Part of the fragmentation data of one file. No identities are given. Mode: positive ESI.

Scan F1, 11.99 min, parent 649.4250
"m/z (Th)","rel. int. [%]"
"101.096","44"
"113.060","36"
"113.063","52"
"133.087","100"
"160.111","42"
"177.113","41"
"294.862","38"
"326.908","38"
"341.227","51"
"377.929","40"
"406.771","40"
"572.356","49"
"647.692","57"
"649.434","40"

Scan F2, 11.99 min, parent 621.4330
"m/z (Th)","rel. int. [%]"
"99.081","75"
"113.136","74"
"115.114","81"
"117.091","67"
"117.093","70"
"157.124","75"
"157.126","69"
"175.135","100"
"177.123","74"
"206.142","88"
"264.184","77"
"296.193","78"
"302.187","84"
"619.924","65"

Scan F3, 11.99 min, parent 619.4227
"m/z (Th)","rel. int. [%]"
"101.096","49"
"117.093","58"
"174.149","37"
"214.141","43"
"353.743","38"
"364.291","39"
"378.928","39"
"389.303","39"
"600.644","46"
"609.776","44"
"612.968","38"
"619.421","100"
"619.425","84"
"619.429","45"

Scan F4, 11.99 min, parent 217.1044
"m/z (Th)","rel. int. [%]"
"217.105","100"
"217.107","68"
"217.109","34"
"217.112","78"

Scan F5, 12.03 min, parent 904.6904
"m/z (Th)","rel. int. [%]"
"97.102","13"
"113.136","25"
"117.093","21"
"117.095","15"
"124.084","14"
"126.136","16"
"131.073","15"
"131.075","14"
"133.087","58"
"133.089","100"
"133.091","30"
"177.113","16"
"177.121","17"
"904.695","20"

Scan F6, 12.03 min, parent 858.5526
"m/z (Th)","rel. int. [%]"
"117.091","74"
"133.089","44"
"134.090","35"
"200.239","48"
"200.241","34"
"767.443","100"
"767.470","41"
"767.478","43"
"856.538","42"
"856.584","87"
"856.589","38"
"858.547","54"
"858.551","65"
"858.565","48"

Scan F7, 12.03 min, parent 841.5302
"m/z (Th)","rel. int. [%]"
"591.323","28"
"707.433","27"
"739.458","21"
"739.462","31"
"749.465","39"
"767.452","43"
"767.456","74"
"767.461","100"
"767.470","25"
"768.459","30"
"768.464","26"
"768.472","33"
"809.501","29"
"839.567","27"

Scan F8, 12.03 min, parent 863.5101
"m/z (Th)","rel. int. [%]"
"105.069","3"
"172.107","3"
"181.127","3"
"667.397","2"
"683.447","3"
"784.523","1"
"861.545","3"
"861.568","3"
"861.666","7"
"863.518","100"

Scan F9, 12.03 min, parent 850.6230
"m/z (Th)","rel. int. [%]"
"125.061","11"
"153.058","43"
"199.138","69"
"200.140","72"
"208.101","81"
"415.184","79"
"432.211","42"
"593.408","53"
"622.382","16"
"705.459","22"
"848.501","30"
"848.607","25"
"850.619","100"

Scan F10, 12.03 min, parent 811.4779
"m/z (Th)","rel. int. [%]"
"101.061","62"
"173.121","58"
"192.129","34"
"382.193","36"
"402.280","48"
"429.279","34"
"637.345","34"
"637.357","52"
"637.361","46"
"638.367","38"
"809.506","50"
"811.481","50"
"811.485","100"
"811.490","55"

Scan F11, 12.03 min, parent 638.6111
"m/z (Th)","rel. int. [%]"
"311.295","23"
"638.607","57"
"638.615","100"
"638.619","30"

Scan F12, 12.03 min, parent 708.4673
"m/z (Th)","rel. int. [%]"
"97.133","9"
"140.110","11"
"402.198","8"
"435.200","10"
"532.331","5"
"547.418","8"
"662.503","6"
"676.442","11"
"706.416","3"
"708.463","35"
"708.467","47"
"708.471","58"
"708.476","100"

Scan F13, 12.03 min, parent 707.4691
"m/z (Th)","rel. int. [%]"
"97.099","35"
"135.085","20"
"331.179","19"
"364.813","16"
"433.237","22"
"532.327","16"
"550.335","21"
"598.442","25"
"631.367","26"
"633.350","27"
"687.365","26"
"705.417","26"
"705.534","43"
"707.471","100"

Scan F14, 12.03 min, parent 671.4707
"m/z (Th)","rel. int. [%]"
"102.093","44"
"102.127","28"
"102.130","100"
"107.087","26"
"125.096","23"
"213.077","27"
"311.189","27"
"451.231","28"
"469.345","23"
"482.364","23"
"581.359","34"
"581.367","35"
"581.371","31"
"581.374","48"

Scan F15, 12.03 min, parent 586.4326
"m/z (Th)","rel. int. [%]"
"161.135","19"
"189.131","20"
"217.123","30"
"218.128","11"
"319.191","37"
"365.275","14"
"366.282","12"
"393.260","33"
"393.270","44"
"467.337","73"
"468.335","17"
"495.337","100"
"496.344","33"
"586.438","11"

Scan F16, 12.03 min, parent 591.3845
"m/z (Th)","rel. int. [%]"
"95.050","5"
"97.104","6"
"120.092","5"
"283.267","3"
"333.169","4"
"456.348","2"
"458.348","1"
"536.261","5"
"589.415","4"
"591.385","22"
"591.389","100"
"591.393","55"

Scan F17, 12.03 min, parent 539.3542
"m/z (Th)","rel. int. [%]"
"151.076","18"
"308.197","78"
"308.200","25"
"309.172","16"
"365.227","31"
"365.230","42"
"365.233","18"
"409.226","29"
"437.246","18"
"437.249","22"
"437.253","66"
"437.256","100"
"438.254","21"
"438.258","19"

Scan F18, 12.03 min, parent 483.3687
"m/z (Th)","rel. int. [%]"
"123.118","21"
"163.117","20"
"427.232","20"
"428.268","5"
"429.414","22"
"483.364","20"
"483.368","100"
"483.371","58"

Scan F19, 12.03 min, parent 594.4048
"m/z (Th)","rel. int. [%]"
"173.156","67"
"177.113","52"
"231.197","78"
"267.169","67"
"300.235","55"
"315.239","100"
"326.776","51"
"342.913","57"
"361.227","49"
"373.286","50"
"402.800","56"
"496.977","50"
"536.349","86"
"586.415","55"

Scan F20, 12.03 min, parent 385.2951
"m/z (Th)","rel. int. [%]"
"101.064","16"
"109.068","27"
"131.051","21"
"149.134","20"
"177.090","12"
"282.249","12"
"367.347","5"
"370.300","22"
"385.291","51"
"385.294","100"
"385.301","76"

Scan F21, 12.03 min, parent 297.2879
"m/z (Th)","rel. int. [%]"
"102.129","92"
"186.226","69"
"256.264","10"
"280.269","30"
"297.287","47"
"297.290","100"

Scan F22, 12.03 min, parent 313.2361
"m/z (Th)","rel. int. [%]"
"193.090","16"
"313.236","56"
"313.239","100"

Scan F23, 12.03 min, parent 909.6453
"m/z (Th)","rel. int. [%]"
"101.098","73"
"128.149","36"
"133.087","22"
"133.089","37"
"133.091","55"
"134.093","38"
"136.097","33"
"229.137","28"
"252.147","38"
"507.296","31"
"737.414","37"
"909.645","69"
"909.654","22"
"909.659","100"

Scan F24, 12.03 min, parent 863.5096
"m/z (Th)","rel. int. [%]"
"105.072","25"
"105.074","6"
"113.026","7"
"133.091","9"
"143.110","6"
"238.120","7"
"767.461","9"
"845.672","8"
"855.581","8"
"860.678","6"
"860.683","7"
"863.513","100"
"863.518","79"
"863.522","33"

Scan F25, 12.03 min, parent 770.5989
"m/z (Th)","rel. int. [%]"
"109.070","43"
"113.072","43"
"118.125","46"
"345.329","49"
"460.333","43"
"496.206","54"
"579.349","53"
"621.381","42"
"649.438","48"
"681.420","74"
"681.428","100"
"695.484","82"
"755.499","43"
"768.538","72"

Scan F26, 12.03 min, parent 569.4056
"m/z (Th)","rel. int. [%]"
"95.084","42"
"119.093","52"
"123.082","54"
"291.199","47"
"309.136","61"
"319.193","100"
"365.194","43"
"365.200","46"
"366.276","43"
"394.264","53"
"467.334","49"
"467.344","62"
"495.337","98"
"496.340","46"

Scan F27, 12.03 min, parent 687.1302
"m/z (Th)","rel. int. [%]"
"101.061","30"
"115.079","50"
"173.158","39"
"177.117","34"
"344.261","40"
"361.912","31"
"390.033","32"
"521.185","35"
"685.204","33"
"685.208","34"
"685.481","42"
"685.485","64"
"687.128","100"
"687.133","49"

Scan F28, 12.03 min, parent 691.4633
"m/z (Th)","rel. int. [%]"
"101.060","62"
"296.854","55"
"331.875","48"
"364.795","48"
"391.236","44"
"483.340","50"
"682.101","49"
"689.110","100"
"689.118","76"
"689.446","56"
"689.450","47"
"689.454","44"
"691.464","88"
"691.468","50"

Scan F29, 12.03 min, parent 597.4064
"m/z (Th)","rel. int. [%]"
"99.085","45"
"117.091","47"
"157.126","60"
"175.133","33"
"266.178","32"
"587.380","29"
"590.444","53"
"592.415","48"
"595.427","43"
"595.631","33"
"595.720","28"
"597.407","100"
"597.410","71"
"597.414","54"

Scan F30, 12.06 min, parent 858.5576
"m/z (Th)","rel. int. [%]"
"133.085","66"
"133.089","89"
"177.115","82"
"191.132","42"
"199.173","96"
"767.456","86"
"767.461","85"
"768.455","100"
"768.459","69"
"856.580","42"
"856.584","43"
"858.551","95"
"858.565","45"
"858.570","50"

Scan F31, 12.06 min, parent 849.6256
"m/z (Th)","rel. int. [%]"
"103.078","27"
"146.118","26"
"718.509","44"
"779.499","38"
"831.468","9"
"847.525","14"
"847.571","32"
"849.624","85"
"849.638","100"

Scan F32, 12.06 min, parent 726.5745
"m/z (Th)","rel. int. [%]"
"113.134","30"
"125.096","29"
"130.159","21"
"146.108","25"
"153.128","20"
"177.113","19"
"228.208","22"
"393.226","21"
"638.395","20"
"724.515","21"
"726.567","44"
"726.571","100"
"726.576","44"
"726.584","31"

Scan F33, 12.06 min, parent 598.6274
"m/z (Th)","rel. int. [%]"
"245.140","7"
"506.577","6"
"598.628","66"
"598.632","100"
"598.635","36"

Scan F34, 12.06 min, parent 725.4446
"m/z (Th)","rel. int. [%]"
"352.187","34"
"495.295","36"
"551.322","81"
"551.325","40"
"551.329","39"
"623.340","55"
"623.348","32"
"723.499","55"
"723.503","100"
"723.516","32"
"725.439","38"
"725.443","93"
"725.447","52"
"725.452","47"

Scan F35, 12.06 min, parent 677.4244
"m/z (Th)","rel. int. [%]"
"141.053","11"
"232.103","11"
"454.250","13"
"454.254","13"
"584.385","29"
"584.388","11"
"584.392","81"
"585.390","12"
"585.409","10"
"677.416","20"
"677.420","33"
"677.424","25"
"677.428","100"
"677.432","80"

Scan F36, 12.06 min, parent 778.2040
"m/z (Th)","rel. int. [%]"
"101.098","73"
"117.095","40"
"122.087","43"
"129.094","39"
"133.089","100"
"145.121","51"
"145.124","60"
"147.102","51"
"186.127","36"
"385.806","38"
"496.329","37"
"775.850","36"
"776.136","39"
"776.492","36"

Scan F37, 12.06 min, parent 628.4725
"m/z (Th)","rel. int. [%]"
"125.102","41"
"165.082","29"
"227.132","42"
"227.137","32"
"301.177","28"
"315.183","100"
"315.186","32"
"371.207","27"
"383.321","77"
"483.364","49"
"483.368","62"
"483.378","29"
"553.424","32"
"628.480","44"

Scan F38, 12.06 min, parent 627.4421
"m/z (Th)","rel. int. [%]"
"95.085","17"
"109.105","19"
"111.079","15"
"155.110","13"
"168.113","15"
"377.207","16"
"383.312","21"
"451.268","18"
"495.337","21"
"554.342","14"
"627.434","31"
"627.442","40"
"627.446","100"
"627.450","31"

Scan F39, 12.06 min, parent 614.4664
"m/z (Th)","rel. int. [%]"
"225.148","19"
"319.199","28"
"366.270","26"
"393.273","21"
"411.246","22"
"463.332","20"
"467.348","21"
"495.337","20"
"495.341","20"
"495.344","20"
"614.463","100"
"614.467","59"
"614.471","22"
"614.475","38"

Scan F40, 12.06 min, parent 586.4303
"m/z (Th)","rel. int. [%]"
"123.081","23"
"217.126","22"
"315.186","63"
"383.318","42"
"394.273","23"
"467.334","45"
"467.341","72"
"468.339","24"
"483.371","27"
"495.327","77"
"495.334","100"
"495.351","21"
"496.333","21"
"496.340","42"

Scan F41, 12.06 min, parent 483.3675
"m/z (Th)","rel. int. [%]"
"95.085","13"
"95.087","19"
"143.110","16"
"171.108","16"
"227.130","18"
"425.392","10"
"441.293","5"
"442.306","12"
"483.364","21"
"483.368","100"
"483.371","34"

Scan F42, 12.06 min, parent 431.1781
"m/z (Th)","rel. int. [%]"
"135.118","6"
"204.096","9"
"371.161","8"
"431.180","100"
"431.184","72"

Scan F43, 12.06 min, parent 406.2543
"m/z (Th)","rel. int. [%]"
"95.087","5"
"114.136","5"
"119.085","7"
"119.090","9"
"121.033","6"
"149.024","12"
"196.112","8"
"196.116","13"
"196.123","5"
"197.118","6"
"390.217","8"
"390.227","9"
"391.226","8"
"406.255","100"

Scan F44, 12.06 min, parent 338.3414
"m/z (Th)","rel. int. [%]"
"95.090","18"
"97.084","25"
"97.101","42"
"101.025","23"
"101.115","22"
"116.146","19"
"128.110","20"
"134.099","18"
"136.114","16"
"321.317","18"
"321.320","32"
"338.340","85"
"338.343","100"
"338.346","47"

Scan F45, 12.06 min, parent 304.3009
"m/z (Th)","rel. int. [%]"
"304.207","1"
"304.295","20"
"304.301","73"
"304.303","100"
"304.306","32"

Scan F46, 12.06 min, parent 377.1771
"m/z (Th)","rel. int. [%]"
"98.920","15"
"118.964","10"
"130.035","9"
"184.894","12"
"197.153","5"
"198.859","19"
"258.817","9"
"318.065","6"
"319.033","12"
"371.173","10"
"375.209","6"
"377.177","22"
"377.180","100"

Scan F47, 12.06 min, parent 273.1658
"m/z (Th)","rel. int. [%]"
"109.065","14"
"214.838","2"
"273.169","100"

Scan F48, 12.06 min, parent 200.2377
"m/z (Th)","rel. int. [%]"
"114.130","1"
"116.144","3"
"116.146","11"
"116.147","2"
"117.149","1"
"200.239","59"
"200.241","100"

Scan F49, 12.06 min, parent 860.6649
"m/z (Th)","rel. int. [%]"
"97.104","29"
"99.118","22"
"131.071","22"
"133.087","71"
"133.089","100"
"141.164","22"
"177.115","71"
"591.319","18"
"767.465","47"
"860.655","23"
"860.659","25"
"860.664","99"
"860.669","94"
"860.673","91"

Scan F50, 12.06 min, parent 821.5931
"m/z (Th)","rel. int. [%]"
"113.097","2"
"215.135","2"
"251.094","1"
"581.363","5"
"613.363","1"
"641.349","3"
"651.353","2"
"819.563","2"
"819.581","3"
"819.658","1"
"821.591","22"
"821.596","88"
"821.600","14"
"821.605","100"

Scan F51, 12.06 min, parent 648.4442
"m/z (Th)","rel. int. [%]"
"101.096","16"
"101.099","16"
"229.164","15"
"319.891","16"
"386.695","17"
"554.714","17"
"646.466","46"
"646.470","17"
"646.474","36"
"648.436","41"
"648.440","82"
"648.444","47"
"648.448","100"
"648.452","40"

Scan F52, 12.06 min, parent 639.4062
"m/z (Th)","rel. int. [%]"
"101.061","60"
"101.098","48"
"103.076","87"
"115.113","58"
"115.114","51"
"133.085","76"
"177.117","52"
"318.203","62"
"321.204","55"
"360.243","50"
"416.257","48"
"437.963","63"
"633.660","51"
"639.414","100"

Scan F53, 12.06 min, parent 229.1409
"m/z (Th)","rel. int. [%]"
"229.109","24"
"229.142","83"
"229.144","100"
"229.147","73"
"229.152","19"
"229.178","14"

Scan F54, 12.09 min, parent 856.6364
"m/z (Th)","rel. int. [%]"
"102.092","31"
"102.125","38"
"102.130","28"
"157.128","17"
"165.165","21"
"199.171","45"
"199.173","100"
"227.204","28"
"767.456","26"
"842.532","21"
"856.626","20"
"856.631","38"
"856.635","34"
"856.640","19"

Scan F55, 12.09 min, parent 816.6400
"m/z (Th)","rel. int. [%]"
"97.104","15"
"99.117","12"
"99.118","25"
"133.082","13"
"133.087","32"
"133.089","33"
"134.090","16"
"135.104","16"
"799.604","12"
"816.634","16"
"816.639","24"
"816.643","100"
"816.648","51"
"816.652","41"

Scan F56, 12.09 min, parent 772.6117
"m/z (Th)","rel. int. [%]"
"117.091","5"
"117.093","7"
"127.150","5"
"131.073","5"
"133.087","35"
"133.089","34"
"134.090","7"
"177.115","5"
"639.418","5"
"681.424","5"
"755.586","5"
"772.613","90"
"772.618","100"
"772.622","44"

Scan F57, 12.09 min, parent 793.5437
"m/z (Th)","rel. int. [%]"
"133.087","21"
"151.076","12"
"266.160","15"
"459.367","12"
"495.175","6"
"552.320","3"
"593.404","13"
"618.422","11"
"619.362","12"
"720.412","9"
"736.539","8"
"791.483","12"
"791.554","11"
"793.543","100"

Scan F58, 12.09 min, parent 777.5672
"m/z (Th)","rel. int. [%]"
"135.094","2"
"181.086","3"
"389.206","2"
"519.322","3"
"625.421","2"
"758.521","2"
"759.505","2"
"775.625","2"
"775.630","3"
"775.634","2"
"777.563","13"
"777.567","40"
"777.572","100"
"777.576","53"

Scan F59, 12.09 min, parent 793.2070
"m/z (Th)","rel. int. [%]"
"101.096","100"
"115.113","51"
"115.116","73"
"115.124","76"
"200.125","54"
"339.717","52"
"502.988","64"
"520.320","56"
"529.091","53"
"701.799","56"
"734.546","52"
"739.720","50"
"790.776","49"
"791.141","67"

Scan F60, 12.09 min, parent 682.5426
"m/z (Th)","rel. int. [%]"
"97.102","35"
"107.071","29"
"127.159","31"
"133.091","40"
"177.115","37"
"181.122","32"
"228.205","31"
"506.307","31"
"593.358","31"
"667.536","53"
"668.533","27"
"680.475","43"
"680.488","31"
"682.542","100"

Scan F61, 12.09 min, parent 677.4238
"m/z (Th)","rel. int. [%]"
"107.089","20"
"232.111","21"
"305.178","19"
"332.074","19"
"584.377","21"
"584.388","40"
"584.396","36"
"661.670","19"
"675.521","27"
"677.416","26"
"677.420","50"
"677.424","100"
"677.428","81"
"677.432","58"

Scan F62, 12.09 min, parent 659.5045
"m/z (Th)","rel. int. [%]"
"117.093","19"
"125.100","11"
"177.117","15"
"222.161","13"
"238.190","17"
"288.195","9"
"313.205","10"
"324.230","11"
"432.294","9"
"471.370","11"
"624.418","17"
"657.465","13"
"659.501","79"
"659.513","100"

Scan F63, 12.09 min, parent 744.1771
"m/z (Th)","rel. int. [%]"
"99.082","62"
"115.079","58"
"117.091","100"
"133.089","35"
"145.123","38"
"183.099","40"
"282.182","40"
"349.263","41"
"386.288","42"
"497.044","46"
"516.047","44"
"534.378","34"
"714.858","39"
"742.525","33"

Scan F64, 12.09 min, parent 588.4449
"m/z (Th)","rel. int. [%]"
"125.098","27"
"125.100","35"
"133.103","21"
"250.183","21"
"315.186","47"
"383.315","34"
"383.318","100"
"483.368","29"
"483.371","32"
"483.375","34"
"495.327","23"
"553.409","24"
"553.416","30"
"588.452","36"

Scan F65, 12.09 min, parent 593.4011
"m/z (Th)","rel. int. [%]"
"96.091","7"
"166.097","7"
"167.102","7"
"510.440","5"
"575.510","5"
"591.389","32"
"591.554","3"
"593.400","80"
"593.408","100"

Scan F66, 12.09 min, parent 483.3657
"m/z (Th)","rel. int. [%]"
"95.085","4"
"97.104","6"
"97.107","6"
"125.094","12"
"125.096","6"
"125.098","4"
"135.085","6"
"279.238","7"
"441.296","3"
"442.306","5"
"444.133","7"
"483.364","19"
"483.368","21"
"483.371","100"

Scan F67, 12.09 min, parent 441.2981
"m/z (Th)","rel. int. [%]"
"315.161","14"
"317.175","14"
"441.300","100"

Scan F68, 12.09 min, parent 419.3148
"m/z (Th)","rel. int. [%]"
"127.150","21"
"127.151","4"
"127.153","24"
"149.022","17"
"149.024","16"
"149.026","100"
"149.032","19"
"150.027","10"
"151.034","15"
"167.037","7"
"275.171","9"

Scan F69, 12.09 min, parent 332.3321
"m/z (Th)","rel. int. [%]"
"117.071","20"
"120.106","27"
"255.253","22"
"332.330","41"
"332.333","100"
"332.336","95"

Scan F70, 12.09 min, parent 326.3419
"m/z (Th)","rel. int. [%]"
"284.297","12"
"326.345","100"

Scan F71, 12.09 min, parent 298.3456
"m/z (Th)","rel. int. [%]"
"102.130","12"
"186.222","9"
"197.193","3"
"210.221","1"
"256.266","9"
"298.348","100"

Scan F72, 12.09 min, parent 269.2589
"m/z (Th)","rel. int. [%]"
"101.074","23"
"114.130","38"
"170.193","47"
"184.204","20"
"186.222","45"
"186.224","100"
"186.226","89"
"186.228","15"
"187.224","14"

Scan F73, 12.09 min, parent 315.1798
"m/z (Th)","rel. int. [%]"
"151.948","21"
"254.829","22"
"257.142","8"
"315.177","100"
"315.180","97"
"315.183","18"

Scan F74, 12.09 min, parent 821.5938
"m/z (Th)","rel. int. [%]"
"130.161","35"
"191.075","37"
"355.174","26"
"568.394","33"
"599.312","40"
"633.350","24"
"675.390","14"
"743.498","15"
"804.514","26"
"819.608","28"
"821.591","34"
"821.596","100"
"821.600","71"
"821.605","26"

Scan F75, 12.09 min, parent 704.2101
"m/z (Th)","rel. int. [%]"
"102.101","22"
"147.067","35"
"223.069","26"
"371.100","26"
"371.103","32"
"371.109","25"
"372.102","23"
"373.100","33"
"373.112","34"
"445.122","100"
"446.123","26"
"691.177","23"
"698.229","22"
"702.134","27"

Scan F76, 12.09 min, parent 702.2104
"m/z (Th)","rel. int. [%]"
"149.046","30"
"371.100","33"
"371.103","75"
"371.106","100"
"372.105","33"
"373.103","25"
"429.093","33"
"445.122","79"
"445.126","65"
"446.120","35"
"446.126","29"
"447.122","35"
"699.975","30"
"699.980","45"

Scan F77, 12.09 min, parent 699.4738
"m/z (Th)","rel. int. [%]"
"97.101","22"
"98.108","22"
"127.151","19"
"297.072","25"
"315.239","19"
"371.106","20"
"403.803","19"
"405.243","22"
"457.885","28"
"697.473","31"
"697.511","21"
"697.703","23"
"699.478","100"
"699.482","26"

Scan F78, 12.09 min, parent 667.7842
"m/z (Th)","rel. int. [%]"
"101.106","83"
"145.124","100"
"214.155","60"
"250.186","73"
"332.195","86"
"377.011","62"
"389.306","78"
"408.232","83"
"429.096","62"
"483.111","63"
"514.346","60"
"553.372","81"
"664.229","77"
"665.998","69"

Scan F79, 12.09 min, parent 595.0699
"m/z (Th)","rel. int. [%]"
"185.136","100"
"213.171","52"
"264.163","64"
"265.192","51"
"286.719","65"
"312.213","93"
"315.245","73"
"358.924","67"
"435.651","56"
"468.842","54"
"493.966","58"
"506.865","49"
"593.127","67"
"593.416","51"

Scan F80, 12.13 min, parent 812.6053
"m/z (Th)","rel. int. [%]"
"133.089","9"
"137.135","5"
"152.080","12"
"164.156","10"
"199.173","35"
"199.178","13"
"200.176","12"
"227.201","21"
"227.216","10"
"681.420","4"
"708.480","5"
"730.367","8"
"810.464","5"
"812.615","100"

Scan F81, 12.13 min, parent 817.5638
"m/z (Th)","rel. int. [%]"
"97.101","11"
"100.114","9"
"131.069","10"
"131.077","7"
"363.092","9"
"641.437","7"
"683.426","8"
"695.467","9"
"815.519","10"
"817.556","14"
"817.560","25"
"817.565","50"
"817.569","90"
"817.574","100"

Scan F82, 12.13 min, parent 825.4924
"m/z (Th)","rel. int. [%]"
"117.057","22"
"124.054","18"
"126.029","29"
"137.059","24"
"199.098","27"
"568.642","21"
"577.358","61"
"651.377","37"
"652.378","26"
"693.418","18"
"825.491","45"
"825.496","30"
"825.500","100"
"825.505","41"

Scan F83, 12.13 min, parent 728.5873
"m/z (Th)","rel. int. [%]"
"97.102","3"
"97.104","3"
"99.115","3"
"99.117","3"
"99.118","4"
"113.134","5"
"117.091","3"
"117.093","4"
"133.087","5"
"133.089","25"
"133.091","5"
"728.588","15"
"728.592","100"
"728.596","34"

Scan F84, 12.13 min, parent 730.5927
"m/z (Th)","rel. int. [%]"
"97.104","9"
"99.118","13"
"109.111","12"
"113.136","11"
"117.093","9"
"133.089","46"
"134.097","9"
"177.117","11"
"386.381","9"
"638.395","12"
"711.566","23"
"713.591","9"
"728.592","100"
"730.594","16"

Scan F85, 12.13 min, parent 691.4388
"m/z (Th)","rel. int. [%]"
"147.082","2"
"689.516","42"
"689.521","100"
"689.525","34"
"691.439","91"
"691.443","59"
"691.447","31"

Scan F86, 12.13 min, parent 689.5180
"m/z (Th)","rel. int. [%]"
"183.104","2"
"189.114","2"
"392.261","2"
"397.225","3"
"596.372","2"
"671.465","1"
"689.516","75"
"689.521","100"
"689.525","42"

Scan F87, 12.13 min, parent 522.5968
"m/z (Th)","rel. int. [%]"
"424.451","16"
"522.597","40"
"522.601","100"

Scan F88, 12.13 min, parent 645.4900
"m/z (Th)","rel. int. [%]"
"99.109","1"
"436.275","1"
"493.352","1"
"609.483","1"
"645.494","100"

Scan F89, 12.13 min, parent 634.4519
"m/z (Th)","rel. int. [%]"
"137.061","37"
"165.092","70"
"165.094","78"
"165.096","62"
"193.090","38"
"239.091","58"
"239.094","58"
"267.161","56"
"295.155","36"
"295.158","54"
"369.227","39"
"561.363","100"
"561.367","89"
"561.374","39"

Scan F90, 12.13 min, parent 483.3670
"m/z (Th)","rel. int. [%]"
"95.087","24"
"95.090","32"
"97.065","37"
"97.102","54"
"98.108","17"
"99.046","29"
"109.105","25"
"111.046","36"
"308.239","25"
"441.300","37"
"483.361","43"
"483.364","19"
"483.368","100"
"483.371","94"

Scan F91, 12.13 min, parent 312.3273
"m/z (Th)","rel. int. [%]"
"312.328","100"
"312.331","56"
"312.333","24"
"312.336","30"
"312.361","23"
"312.367","25"

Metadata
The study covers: Penicillium atramentosum, Vibrio cholerae O1 biovar El Tor
MS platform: timsTOF fleX
Preparation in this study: LC-TIMS-MS/MS and MALDI-TIMS-qTOF imaging on a timsTOF fleX; samples at 1 mg/mL in methanol.
Method: timsTOF fleX
Data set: TIMSCONVERT Raw Data LC-TIMS-MS/MS MALDI-TIMS-qTOF-DD MAALDI-TIMS-qTOF-IMS
